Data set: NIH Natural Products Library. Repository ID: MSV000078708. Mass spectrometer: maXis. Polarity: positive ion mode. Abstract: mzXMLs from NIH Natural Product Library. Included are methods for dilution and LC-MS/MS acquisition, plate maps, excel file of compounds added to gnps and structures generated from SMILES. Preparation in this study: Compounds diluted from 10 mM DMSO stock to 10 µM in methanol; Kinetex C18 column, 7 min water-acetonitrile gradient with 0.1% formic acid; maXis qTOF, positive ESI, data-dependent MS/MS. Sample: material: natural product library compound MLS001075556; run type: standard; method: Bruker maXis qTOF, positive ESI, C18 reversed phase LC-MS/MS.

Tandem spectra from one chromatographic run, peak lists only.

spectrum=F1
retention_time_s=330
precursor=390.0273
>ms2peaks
[111.147, 47],
[149.027, 60],
[167.142, 42],
[230.037, 51],
[234.030, 50],
[246.083, 45],
[262.038, 47],
[272.088, 59],
[302.128, 68],
[303.139, 100],
[304.125, 80],
[305.115, 46],
[312.173, 44],
[327.218, 43]

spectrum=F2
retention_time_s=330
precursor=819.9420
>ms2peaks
[112.075, 17],
[126.040, 10],
[190.029, 13],
[215.115, 12],
[301.106, 20],
[302.109, 8],
[343.053, 27],
[384.141, 19],
[432.139, 100],
[433.141, 19],
[454.118, 44],
[455.100, 8],
[455.129, 15],
[472.135, 10]

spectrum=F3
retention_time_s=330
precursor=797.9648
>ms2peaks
[102.092, 27],
[190.031, 53],
[218.026, 34],
[270.953, 15],
[273.063, 17],
[301.099, 16],
[321.068, 45],
[323.065, 26],
[432.137, 56],
[433.141, 35],
[434.142, 25],
[450.154, 100],
[451.149, 44],
[452.162, 21]

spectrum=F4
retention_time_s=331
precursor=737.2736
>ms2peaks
[216.924, 80],
[284.864, 76],
[302.146, 100],
[314.944, 74],
[371.160, 93],
[374.924, 83],
[407.106, 82],
[439.148, 76],
[471.327, 70],
[482.899, 72],
[553.172, 78],
[604.524, 72],
[663.815, 74],
[674.664, 83]

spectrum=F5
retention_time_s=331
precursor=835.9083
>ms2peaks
[135.009, 38],
[252.984, 45],
[268.123, 44],
[280.874, 40],
[405.172, 44],
[432.131, 100],
[434.140, 48],
[470.120, 39],
[471.162, 52],
[472.113, 44],
[540.101, 38],
[607.086, 60],
[754.522, 44],
[818.622, 42]

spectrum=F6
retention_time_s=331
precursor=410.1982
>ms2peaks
[129.983, 58],
[144.995, 40],
[156.136, 46],
[190.029, 100],
[205.006, 42],
[228.943, 40],
[240.107, 43],
[241.088, 41],
[241.113, 68],
[252.044, 54],
[258.036, 45],
[258.983, 41],
[295.882, 46],
[392.166, 46]

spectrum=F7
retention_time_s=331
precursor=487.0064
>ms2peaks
[107.968, 21],
[132.078, 46],
[133.086, 40],
[144.081, 52],
[162.090, 49],
[190.090, 21],
[203.124, 23],
[238.063, 22],
[269.077, 100],
[270.079, 52],
[282.082, 25],
[299.092, 24],
[310.156, 21],
[441.138, 26]

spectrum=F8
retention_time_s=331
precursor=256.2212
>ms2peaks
[102.134, 83],
[120.042, 45],
[157.085, 48],
[178.070, 36],
[180.041, 47],
[200.946, 100],
[226.118, 74]

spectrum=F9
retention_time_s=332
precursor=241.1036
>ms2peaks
[109.081, 48],
[116.059, 51],
[139.052, 37],
[156.082, 56],
[165.873, 48],
[166.066, 40],
[167.072, 76],
[168.080, 93],
[169.085, 100],
[170.059, 54],
[170.084, 31],
[176.068, 44],
[195.059, 53],
[197.110, 66]

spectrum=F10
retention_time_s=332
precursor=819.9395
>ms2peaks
[112.077, 18],
[151.109, 12],
[190.026, 24],
[253.098, 12],
[301.104, 13],
[343.048, 65],
[389.061, 21],
[419.083, 13],
[432.139, 100],
[433.132, 43],
[434.136, 17],
[443.039, 12],
[454.126, 49],
[455.116, 19]

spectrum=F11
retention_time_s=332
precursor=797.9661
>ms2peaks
[125.159, 19],
[158.967, 18],
[189.918, 19],
[190.029, 100],
[191.032, 28],
[192.035, 18],
[301.105, 18],
[323.757, 24],
[382.472, 18],
[432.138, 59],
[450.149, 96],
[451.156, 29],
[452.142, 38],
[795.504, 20]

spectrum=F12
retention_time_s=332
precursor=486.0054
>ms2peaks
[130.066, 45],
[132.080, 46],
[144.081, 30],
[176.073, 24],
[190.084, 23],
[218.077, 21],
[237.049, 28],
[254.053, 22],
[269.079, 100],
[270.084, 23],
[281.076, 40],
[282.086, 18],
[284.055, 18],
[440.164, 18]

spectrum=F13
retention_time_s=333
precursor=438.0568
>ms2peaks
[105.071, 6],
[109.062, 8],
[119.028, 6],
[121.064, 100],
[122.070, 15],
[137.059, 31],
[178.088, 24],
[205.050, 29],
[231.068, 6],
[245.047, 9],
[261.117, 9],
[273.106, 7],
[304.169, 6],
[382.124, 15]

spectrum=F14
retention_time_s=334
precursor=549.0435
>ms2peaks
[107.980, 4],
[205.188, 4],
[230.078, 4],
[258.076, 6],
[273.101, 33],
[274.098, 5],
[291.112, 16],
[377.121, 4],
[405.112, 8],
[420.133, 100],
[420.249, 9],
[421.136, 32],
[421.199, 7],
[422.134, 11]

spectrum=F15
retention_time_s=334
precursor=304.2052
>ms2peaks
[121.067, 47],
[141.015, 51],
[147.070, 42],
[160.968, 52],
[165.069, 48],
[186.937, 39],
[188.142, 43],
[195.078, 40],
[199.023, 70],
[212.238, 51],
[213.235, 100],
[217.179, 49],
[231.165, 48],
[301.157, 48]

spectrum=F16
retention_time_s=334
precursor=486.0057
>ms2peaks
[97.046, 66],
[115.056, 54],
[117.052, 54],
[130.065, 49],
[132.081, 43],
[144.084, 65],
[185.110, 44],
[225.057, 55],
[236.083, 44],
[237.057, 59],
[269.081, 100],
[293.122, 49],
[317.957, 56],
[368.259, 44]

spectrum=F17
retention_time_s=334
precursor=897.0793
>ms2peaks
[134.997, 26],
[150.982, 25],
[265.156, 23],
[293.985, 31],
[451.470, 30],
[459.378, 26],
[460.170, 100],
[461.174, 22],
[462.199, 37],
[517.787, 22],
[593.530, 27],
[658.820, 30],
[671.735, 22],
[762.086, 23]

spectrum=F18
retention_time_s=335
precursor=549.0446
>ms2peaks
[130.092, 4],
[151.072, 4],
[230.086, 4],
[258.076, 6],
[259.076, 4],
[273.101, 26],
[291.112, 9],
[292.114, 7],
[377.118, 8],
[388.713, 4],
[406.110, 5],
[420.134, 100],
[421.136, 31],
[437.194, 4]

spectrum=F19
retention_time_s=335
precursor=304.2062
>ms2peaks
[134.859, 5],
[140.008, 49],
[148.991, 43],
[197.200, 40],
[198.821, 37],
[200.083, 43],
[212.236, 100],
[213.239, 64],
[252.045, 19]

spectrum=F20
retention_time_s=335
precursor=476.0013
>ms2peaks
[107.968, 66],
[119.083, 72],
[135.007, 81],
[245.107, 83],
[299.915, 100],
[300.029, 15],
[302.994, 91],
[363.133, 59],
[377.669, 60],
[408.114, 64],
[417.300, 51],
[472.135, 32],
[472.740, 70],
[473.359, 51]

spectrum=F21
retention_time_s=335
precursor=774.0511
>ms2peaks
[107.966, 9],
[149.059, 9],
[178.812, 11],
[226.950, 10],
[260.886, 8],
[302.928, 8],
[337.104, 100],
[338.107, 14],
[445.960, 8],
[448.274, 8],
[459.156, 9],
[539.421, 8],
[560.785, 9],
[672.938, 9]

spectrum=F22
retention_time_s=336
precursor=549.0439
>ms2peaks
[115.962, 27],
[150.965, 16],
[173.036, 18],
[206.997, 16],
[211.043, 17],
[258.074, 21],
[272.216, 23],
[273.105, 36],
[313.180, 21],
[319.098, 26],
[337.092, 18],
[420.135, 100],
[421.134, 45],
[493.174, 20]

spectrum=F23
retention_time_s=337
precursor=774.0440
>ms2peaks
[116.985, 37],
[157.026, 47],
[189.077, 36],
[215.104, 45],
[215.157, 42],
[243.033, 52],
[255.962, 44],
[308.143, 38],
[321.926, 36],
[337.106, 100],
[440.020, 43],
[537.389, 40],
[623.233, 37],
[721.757, 37]

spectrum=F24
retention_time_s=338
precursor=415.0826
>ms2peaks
[95.918, 25],
[105.074, 41],
[110.058, 34],
[119.086, 34],
[123.079, 40],
[133.064, 100],
[135.072, 36],
[142.079, 37],
[146.025, 35],
[149.136, 33],
[223.938, 33],
[264.136, 34],
[299.967, 27],
[413.261, 26]

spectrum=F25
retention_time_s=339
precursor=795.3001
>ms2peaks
[107.968, 69],
[158.962, 70],
[162.908, 57],
[175.035, 62],
[187.918, 67],
[283.157, 72],
[319.976, 87],
[323.052, 75],
[344.255, 74],
[356.154, 66],
[373.938, 84],
[481.256, 100],
[565.131, 66],
[574.652, 72]

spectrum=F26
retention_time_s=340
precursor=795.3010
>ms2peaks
[187.098, 100],
[217.082, 98],
[308.957, 92],
[309.990, 74],
[311.004, 70],
[337.877, 92],
[357.142, 68],
[381.091, 98],
[394.894, 80],
[395.203, 92],
[461.193, 84],
[496.024, 70],
[545.526, 74],
[678.095, 72]

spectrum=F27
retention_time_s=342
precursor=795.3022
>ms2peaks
[128.957, 100],
[161.026, 88],
[273.096, 86],
[302.886, 74],
[355.024, 69],
[437.227, 76],
[466.203, 76],
[482.837, 71],
[495.825, 78],
[500.062, 71],
[510.481, 67],
[541.758, 67],
[543.111, 80],
[543.775, 67]

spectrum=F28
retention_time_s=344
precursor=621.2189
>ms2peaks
[130.083, 85],
[157.083, 79],
[218.912, 100],
[295.164, 77],
[309.843, 63],
[336.821, 67],
[348.830, 60],
[414.844, 69],
[418.997, 65],
[436.952, 83],
[532.578, 81],
[533.185, 79],
[543.116, 98],
[583.204, 94]

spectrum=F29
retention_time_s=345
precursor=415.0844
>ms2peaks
[103.057, 33],
[105.072, 38],
[107.091, 32],
[129.981, 33],
[133.021, 30],
[133.062, 100],
[134.067, 35],
[151.077, 38],
[179.980, 26],
[259.108, 34],
[331.216, 38],
[354.234, 26],
[385.182, 27],
[413.293, 37]

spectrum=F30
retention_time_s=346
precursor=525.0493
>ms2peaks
[149.908, 73],
[158.949, 67],
[201.064, 100],
[246.111, 75],
[254.122, 69],
[273.044, 80],
[301.136, 95],
[313.201, 76],
[336.847, 73],
[338.159, 84],
[351.926, 67],
[403.168, 76],
[499.390, 100],
[523.309, 87]

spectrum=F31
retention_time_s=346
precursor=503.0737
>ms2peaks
[98.910, 14],
[120.010, 13],
[144.082, 19],
[145.080, 14],
[156.948, 12],
[185.105, 22],
[211.089, 13],
[282.159, 55],
[283.165, 23],
[298.682, 13],
[310.155, 100],
[310.818, 13],
[311.158, 28],
[341.050, 14]

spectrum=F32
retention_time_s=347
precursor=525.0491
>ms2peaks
[105.069, 55],
[183.086, 50],
[236.965, 64],
[257.090, 51],
[262.905, 51],
[265.915, 56],
[282.909, 56],
[301.119, 55],
[303.119, 56],
[344.861, 52],
[362.178, 58],
[474.846, 52],
[510.181, 100],
[519.319, 63]

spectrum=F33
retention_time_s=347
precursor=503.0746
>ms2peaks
[144.081, 64],
[145.083, 11],
[167.078, 18],
[185.104, 68],
[186.111, 18],
[187.111, 11],
[237.146, 10],
[241.121, 9],
[256.110, 11],
[258.109, 9],
[282.158, 38],
[284.165, 9],
[310.156, 100],
[311.158, 26]

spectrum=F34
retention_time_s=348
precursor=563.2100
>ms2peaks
[107.084, 71],
[233.078, 73],
[234.966, 85],
[249.891, 92],
[261.095, 71],
[289.112, 79],
[295.215, 69],
[296.249, 71],
[305.166, 71],
[305.974, 92],
[330.959, 73],
[338.115, 100],
[357.154, 94],
[436.973, 73]

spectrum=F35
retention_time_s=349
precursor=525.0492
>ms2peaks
[218.933, 88],
[256.097, 78],
[256.293, 91],
[262.070, 100],
[265.938, 88],
[289.143, 83],
[339.845, 86],
[355.058, 78],
[357.147, 79],
[441.114, 84],
[503.316, 93],
[510.158, 79],
[522.286, 88],
[522.802, 79]

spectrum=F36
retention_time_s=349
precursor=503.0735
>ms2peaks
[144.081, 53],
[145.085, 10],
[183.087, 10],
[185.108, 37],
[186.110, 11],
[211.086, 20],
[212.088, 14],
[256.105, 12],
[282.160, 56],
[283.158, 17],
[284.350, 11],
[310.155, 100],
[311.156, 27],
[329.205, 10]

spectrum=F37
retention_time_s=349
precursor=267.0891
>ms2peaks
[98.984, 100],
[219.850, 13],
[226.250, 12],
[261.887, 10]

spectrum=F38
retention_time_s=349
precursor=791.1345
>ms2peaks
[177.015, 10],
[217.079, 14],
[285.829, 8],
[313.106, 9],
[343.148, 10],
[356.857, 9],
[390.993, 8],
[456.040, 12],
[472.308, 8],
[510.837, 10],
[524.175, 14],
[525.128, 8],
[525.207, 100],
[526.211, 54]

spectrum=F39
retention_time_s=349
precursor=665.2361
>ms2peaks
[255.170, 78],
[287.105, 94],
[306.130, 100],
[317.191, 76],
[428.878, 90],
[488.052, 88],
[499.964, 76],
[541.184, 67],
[568.129, 71],
[575.115, 67],
[592.222, 96],
[604.221, 69],
[634.849, 73],
[663.462, 74]

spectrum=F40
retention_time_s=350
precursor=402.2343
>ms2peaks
[146.102, 15],
[172.038, 17],
[174.048, 15],
[215.092, 15],
[226.097, 17],
[229.081, 17],
[230.125, 16],
[233.141, 25],
[272.097, 18],
[283.156, 15],
[283.260, 100],
[284.167, 31],
[284.262, 31],
[328.150, 25]

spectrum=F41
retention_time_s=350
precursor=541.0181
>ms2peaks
[150.972, 51],
[198.891, 54],
[210.101, 50],
[242.081, 44],
[245.902, 34],
[277.051, 43],
[279.035, 39],
[295.068, 36],
[344.292, 56],
[395.488, 42],
[424.081, 100],
[426.075, 42],
[427.099, 34],
[442.490, 58]

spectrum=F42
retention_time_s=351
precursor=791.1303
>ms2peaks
[123.949, 50],
[135.007, 55],
[237.146, 39],
[298.166, 40],
[371.851, 52],
[394.887, 39],
[411.793, 49],
[446.868, 42],
[465.155, 50],
[525.216, 90],
[525.305, 41],
[526.214, 100],
[593.797, 42],
[623.103, 40]

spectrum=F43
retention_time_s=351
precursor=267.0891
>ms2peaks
[98.985, 100],
[118.920, 16],
[122.031, 13],
[169.085, 20],
[208.092, 20],
[212.001, 18],
[226.082, 15],
[237.150, 20]

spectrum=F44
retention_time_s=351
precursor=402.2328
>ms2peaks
[183.066, 17],
[192.057, 20],
[202.090, 21],
[212.072, 22],
[229.150, 19],
[231.049, 20],
[243.101, 22],
[247.077, 17],
[283.261, 100],
[284.165, 46],
[288.141, 18],
[328.154, 23],
[330.007, 19],
[343.177, 20]

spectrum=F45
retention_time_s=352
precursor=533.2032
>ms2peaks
[175.037, 90],
[222.131, 71],
[236.160, 100],
[299.897, 71],
[318.109, 88],
[319.890, 88],
[331.223, 80],
[334.065, 88],
[335.941, 84],
[387.470, 73],
[410.252, 69],
[415.225, 76],
[469.220, 94],
[481.011, 84]

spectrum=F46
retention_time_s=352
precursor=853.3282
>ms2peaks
[128.948, 81],
[343.122, 85],
[445.766, 87],
[474.828, 83],
[511.048, 92],
[537.310, 81],
[538.404, 100],
[575.324, 81],
[584.800, 100],
[599.343, 87],
[669.967, 83],
[718.167, 85],
[765.875, 92],
[850.159, 92]

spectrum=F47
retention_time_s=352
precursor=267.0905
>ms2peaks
[98.981, 100],
[118.935, 54],
[180.097, 45],
[250.139, 18]

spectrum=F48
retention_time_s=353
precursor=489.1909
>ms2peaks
[121.064, 100],
[130.069, 57],
[132.081, 82],
[134.067, 72],
[190.931, 58],
[215.069, 53],
[281.134, 59],
[299.105, 51],
[401.144, 53],
[401.180, 53],
[412.824, 50],
[419.180, 64],
[425.167, 61],
[456.763, 61]

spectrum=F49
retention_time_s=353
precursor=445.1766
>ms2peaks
[128.953, 100],
[201.050, 48],
[207.169, 67],
[243.132, 56],
[254.117, 79],
[316.372, 87],
[316.903, 83],
[324.330, 54],
[377.239, 77],
[383.130, 71],
[383.162, 77],
[420.118, 50],
[441.980, 87],
[443.039, 52]

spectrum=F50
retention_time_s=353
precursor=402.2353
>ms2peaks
[150.015, 25],
[150.086, 21],
[180.028, 22],
[192.941, 19],
[213.054, 15],
[226.082, 17],
[234.149, 21],
[238.158, 14],
[283.262, 100],
[284.258, 33],
[284.293, 28],
[328.165, 23],
[384.237, 26],
[387.235, 19]

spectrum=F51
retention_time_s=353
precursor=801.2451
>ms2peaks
[122.971, 71],
[133.982, 60],
[203.073, 67],
[216.121, 64],
[367.145, 73],
[371.173, 93],
[373.903, 65],
[410.788, 100],
[437.185, 60],
[472.822, 76],
[489.794, 87],
[520.749, 64],
[605.983, 60],
[797.519, 65]

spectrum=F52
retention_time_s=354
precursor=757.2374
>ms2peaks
[135.000, 78],
[155.066, 85],
[199.096, 71],
[200.103, 97],
[292.193, 72],
[334.160, 97],
[357.148, 76],
[371.157, 71],
[442.181, 100],
[472.070, 85],
[523.241, 78],
[535.844, 79],
[565.135, 72],
[634.983, 74]

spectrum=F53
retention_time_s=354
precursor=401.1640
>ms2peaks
[123.117, 46],
[143.086, 43],
[174.059, 35],
[258.154, 33],
[283.257, 100],
[284.165, 43],
[284.276, 32]

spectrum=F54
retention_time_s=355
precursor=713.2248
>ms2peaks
[133.989, 73],
[152.969, 82],
[171.026, 91],
[244.935, 68],
[331.165, 64],
[357.158, 75],
[360.237, 70],
[401.001, 98],
[420.082, 77],
[512.322, 80],
[536.291, 80],
[601.294, 75],
[678.354, 100],
[711.452, 77]

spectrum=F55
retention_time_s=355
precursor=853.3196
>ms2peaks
[161.011, 98],
[263.945, 75],
[338.101, 79],
[357.146, 100],
[362.913, 90],
[364.872, 75],
[399.213, 96],
[403.056, 75],
[429.005, 98],
[472.051, 94],
[515.950, 79],
[538.423, 77],
[637.071, 88],
[808.009, 94]

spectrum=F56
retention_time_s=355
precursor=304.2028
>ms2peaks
[112.696, 29],
[122.449, 43],
[145.100, 53],
[212.238, 100]

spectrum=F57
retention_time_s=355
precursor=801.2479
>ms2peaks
[234.006, 100],
[303.975, 98],
[321.244, 98],
[326.923, 92],
[371.157, 84],
[407.186, 84],
[409.031, 76],
[419.825, 92],
[467.799, 78],
[517.819, 94],
[530.046, 94],
[537.396, 82],
[610.966, 90],
[798.560, 88]

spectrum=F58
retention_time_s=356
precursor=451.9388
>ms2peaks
[124.990, 9],
[209.087, 9],
[242.083, 100],
[242.119, 10],
[243.087, 28],
[321.002, 15],
[323.002, 27],
[339.011, 30],
[341.008, 20],
[348.995, 11],
[350.004, 12],
[350.997, 17],
[369.009, 17],
[450.080, 12]

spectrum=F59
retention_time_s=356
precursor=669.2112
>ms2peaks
[140.076, 56],
[155.064, 49],
[188.060, 44],
[200.096, 57],
[214.115, 100],
[219.125, 45],
[227.124, 52],
[250.744, 52],
[322.869, 45],
[325.187, 52],
[355.696, 54],
[357.910, 56],
[371.164, 56],
[391.189, 48]

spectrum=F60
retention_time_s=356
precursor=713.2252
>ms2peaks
[119.973, 72],
[186.075, 85],
[251.060, 100],
[269.203, 79],
[284.907, 77],
[287.149, 96],
[331.944, 87],
[407.189, 92],
[467.170, 100],
[472.061, 75],
[474.052, 79],
[475.249, 74],
[647.138, 75],
[709.447, 79]

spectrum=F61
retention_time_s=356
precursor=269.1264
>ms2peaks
[98.984, 100],
[132.065, 35],
[168.077, 46],
[223.123, 42],
[238.155, 37],
[261.124, 30]

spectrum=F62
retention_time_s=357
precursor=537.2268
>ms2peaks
[112.961, 80],
[117.099, 100],
[181.038, 94],
[215.063, 85],
[220.991, 76],
[221.130, 89],
[232.880, 76],
[269.200, 74],
[275.103, 74],
[291.112, 70],
[371.156, 69],
[407.170, 78],
[474.052, 69],
[497.386, 80]

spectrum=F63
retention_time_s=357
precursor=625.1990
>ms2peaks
[135.039, 67],
[142.062, 75],
[171.065, 73],
[200.103, 68],
[215.091, 78],
[271.143, 75],
[288.919, 70],
[308.681, 68],
[514.270, 76],
[515.313, 73],
[543.348, 100],
[554.305, 73],
[597.673, 83],
[607.096, 71]

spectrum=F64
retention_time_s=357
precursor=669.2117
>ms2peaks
[144.925, 76],
[155.064, 100],
[169.930, 80],
[170.091, 98],
[263.939, 76],
[264.923, 76],
[271.143, 83],
[304.135, 83],
[356.669, 78],
[357.139, 89],
[491.103, 80],
[597.318, 83],
[643.765, 100],
[659.397, 96]

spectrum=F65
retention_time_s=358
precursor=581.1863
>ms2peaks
[127.038, 60],
[129.122, 53],
[139.009, 49],
[156.074, 53],
[170.093, 100],
[200.109, 49],
[249.181, 51],
[259.114, 51],
[303.147, 62],
[331.171, 60],
[394.120, 56],
[405.168, 54],
[471.240, 59],
[509.097, 56]

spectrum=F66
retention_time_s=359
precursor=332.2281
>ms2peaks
[118.846, 22],
[119.080, 26],
[143.966, 30],
[175.804, 4],
[237.063, 26],
[240.193, 29],
[240.270, 100],
[241.272, 36],
[258.877, 26],
[288.104, 26],
[324.230, 22]

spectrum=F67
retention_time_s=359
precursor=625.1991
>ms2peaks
[114.072, 64],
[176.065, 58],
[215.125, 62],
[220.944, 54],
[249.020, 63],
[262.086, 65],
[287.146, 49],
[319.901, 53],
[403.056, 50],
[423.909, 46],
[431.179, 64],
[618.888, 53],
[621.419, 100],
[623.421, 50]

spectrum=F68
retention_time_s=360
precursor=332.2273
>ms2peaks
[119.087, 38],
[187.787, 50],
[221.020, 28],
[240.267, 100],
[241.274, 31],
[265.214, 27]

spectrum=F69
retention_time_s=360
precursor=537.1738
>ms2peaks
[107.990, 51],
[111.037, 58],
[178.969, 51],
[193.049, 53],
[202.081, 51],
[225.039, 49],
[243.101, 52],
[247.064, 53],
[276.041, 51],
[317.208, 91],
[336.065, 53],
[369.215, 52],
[371.156, 100],
[384.893, 54]

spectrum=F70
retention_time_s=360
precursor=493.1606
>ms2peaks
[146.023, 82],
[158.082, 100],
[200.109, 100],
[203.175, 82],
[205.080, 87],
[246.095, 86],
[257.905, 93],
[319.150, 86],
[371.164, 80],
[385.170, 82],
[387.141, 87],
[401.140, 84],
[419.177, 77],
[422.156, 80]

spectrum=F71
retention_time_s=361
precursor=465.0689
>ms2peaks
[123.062, 58],
[148.076, 70],
[228.007, 67],
[230.094, 63],
[255.965, 60],
[257.751, 63],
[325.909, 68],
[333.858, 62],
[365.142, 62],
[367.088, 65],
[371.164, 100],
[383.161, 88],
[438.201, 73],
[442.193, 65]

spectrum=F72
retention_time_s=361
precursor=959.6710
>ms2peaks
[107.969, 43],
[156.099, 41],
[249.193, 66],
[264.933, 44],
[270.986, 42],
[283.230, 40],
[358.148, 40],
[371.153, 100],
[505.122, 37],
[549.004, 37],
[559.062, 44],
[617.028, 49],
[637.188, 48],
[754.321, 47]

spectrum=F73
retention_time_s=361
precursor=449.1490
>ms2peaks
[155.061, 58],
[156.074, 56],
[166.168, 67],
[188.065, 60],
[196.987, 62],
[212.860, 56],
[215.090, 69],
[287.993, 63],
[321.006, 78],
[365.149, 63],
[383.162, 100],
[405.160, 56],
[421.172, 65],
[437.167, 52]

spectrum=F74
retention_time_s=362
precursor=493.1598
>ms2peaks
[127.034, 67],
[209.153, 66],
[217.100, 73],
[222.960, 86],
[250.124, 70],
[287.176, 91],
[337.161, 69],
[339.024, 80],
[343.236, 78],
[383.162, 83],
[387.157, 100],
[396.161, 67],
[401.162, 67],
[403.212, 70]

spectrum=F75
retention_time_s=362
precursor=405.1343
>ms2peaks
[234.036, 100],
[248.164, 15],
[254.995, 85],
[260.019, 64],
[261.034, 47],
[276.982, 57],
[283.270, 91],
[285.274, 72],
[293.127, 72],
[343.259, 36],
[345.182, 75],
[356.816, 74],
[403.296, 57]

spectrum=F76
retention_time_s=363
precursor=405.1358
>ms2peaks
[141.056, 53],
[157.058, 82],
[182.794, 8],
[233.066, 16],
[253.066, 100],
[283.266, 63],
[293.129, 45],
[319.051, 55],
[334.171, 73],
[390.242, 52],
[402.329, 66],
[403.236, 18]

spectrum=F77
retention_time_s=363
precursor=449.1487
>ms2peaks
[114.102, 78],
[140.086, 90],
[143.084, 88],
[165.028, 81],
[242.091, 75],
[245.054, 86],
[256.096, 78],
[269.014, 86],
[274.008, 85],
[289.982, 95],
[388.149, 100],
[401.165, 98],
[420.192, 91],
[423.181, 78]

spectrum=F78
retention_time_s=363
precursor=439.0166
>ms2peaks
[253.098, 15],
[282.019, 54],
[358.152, 60],
[365.154, 29],
[371.164, 44],
[372.166, 41],
[385.147, 52],
[387.118, 30],
[391.135, 100],
[394.148, 35],
[398.133, 27],
[401.188, 36],
[405.173, 34],
[437.227, 34]

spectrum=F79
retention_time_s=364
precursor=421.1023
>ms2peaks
[146.981, 100],
[149.017, 31],
[197.040, 38],
[203.042, 49],
[221.054, 48],
[226.789, 42],
[239.004, 46],
[263.202, 60],
[296.917, 34],
[321.141, 81],
[322.142, 41],
[337.190, 46],
[360.986, 46],
[419.181, 32]

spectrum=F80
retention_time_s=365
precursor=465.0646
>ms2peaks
[136.928, 43],
[176.999, 39],
[196.167, 35],
[255.001, 100],
[322.051, 39],
[327.038, 57],
[329.057, 50],
[354.327, 60],
[365.146, 41],
[366.162, 47],
[383.138, 39],
[397.120, 38],
[444.230, 38],
[463.207, 56]

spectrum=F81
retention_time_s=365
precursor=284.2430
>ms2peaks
[109.096, 78],
[125.099, 63],
[180.929, 100],
[201.790, 94],
[214.087, 10]

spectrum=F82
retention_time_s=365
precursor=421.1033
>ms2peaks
[130.033, 35],
[141.084, 36],
[146.981, 76],
[164.985, 29],
[203.041, 48],
[203.062, 58],
[221.063, 72],
[254.017, 35],
[310.927, 28],
[313.202, 31],
[321.144, 100],
[357.064, 33],
[403.168, 28],
[418.350, 39]

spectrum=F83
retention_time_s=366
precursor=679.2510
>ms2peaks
[135.009, 59],
[222.912, 71],
[277.890, 57],
[284.343, 97],
[321.141, 57],
[365.144, 59],
[371.152, 100],
[371.177, 71],
[373.172, 67],
[382.694, 65],
[423.127, 73],
[559.081, 97],
[639.148, 73],
[677.381, 81]

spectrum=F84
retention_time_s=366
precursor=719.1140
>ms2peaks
[131.068, 29],
[195.045, 31],
[357.132, 24],
[371.162, 100],
[372.167, 85],
[390.183, 25],
[405.165, 33],
[421.241, 26],
[472.118, 34],
[498.812, 30],
[636.439, 25],
[675.724, 35],
[700.106, 30],
[716.436, 25]

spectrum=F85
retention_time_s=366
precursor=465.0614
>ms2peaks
[155.061, 67],
[185.110, 67],
[203.059, 71],
[260.109, 71],
[284.965, 73],
[295.089, 65],
[305.035, 61],
[305.156, 80],
[365.148, 73],
[383.142, 64],
[386.167, 61],
[390.108, 61],
[401.165, 100],
[403.104, 64]

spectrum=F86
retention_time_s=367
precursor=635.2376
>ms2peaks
[102.034, 50],
[153.053, 72],
[155.012, 49],
[158.962, 65],
[240.955, 56],
[250.886, 50],
[280.904, 57],
[357.152, 60],
[365.142, 63],
[371.153, 100],
[423.225, 69],
[494.784, 58],
[553.415, 60],
[565.239, 63]

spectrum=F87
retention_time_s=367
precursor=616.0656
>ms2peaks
[282.012, 17],
[282.086, 56],
[283.087, 27],
[311.032, 16],
[358.141, 15],
[365.139, 20],
[414.836, 16],
[438.335, 15],
[467.304, 20],
[490.129, 25],
[531.202, 100],
[532.205, 74],
[532.670, 16],
[533.207, 31]

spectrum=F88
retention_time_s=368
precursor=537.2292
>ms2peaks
[195.070, 71],
[287.136, 80],
[300.929, 67],
[308.035, 73],
[313.170, 91],
[331.173, 69],
[331.876, 67],
[359.135, 71],
[371.155, 80],
[389.954, 100],
[419.185, 82],
[427.193, 69],
[479.128, 91],
[535.449, 71]

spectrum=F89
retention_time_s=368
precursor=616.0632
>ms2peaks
[95.086, 22],
[169.077, 20],
[241.014, 18],
[262.957, 18],
[282.087, 91],
[283.088, 19],
[297.027, 16],
[341.101, 26],
[357.144, 30],
[490.133, 24],
[491.134, 17],
[531.193, 100],
[532.204, 88],
[594.369, 18]

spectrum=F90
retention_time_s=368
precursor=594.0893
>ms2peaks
[146.021, 38],
[219.102, 34],
[235.057, 63],
[238.086, 39],
[248.108, 44],
[249.113, 31],
[260.103, 100],
[266.083, 66],
[407.136, 67],
[422.153, 48],
[450.141, 88],
[451.143, 75],
[452.155, 31],
[591.401, 98]

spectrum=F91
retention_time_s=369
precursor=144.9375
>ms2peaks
[103.950, 41],
[105.957, 51],
[121.968, 100],
[131.871, 33]
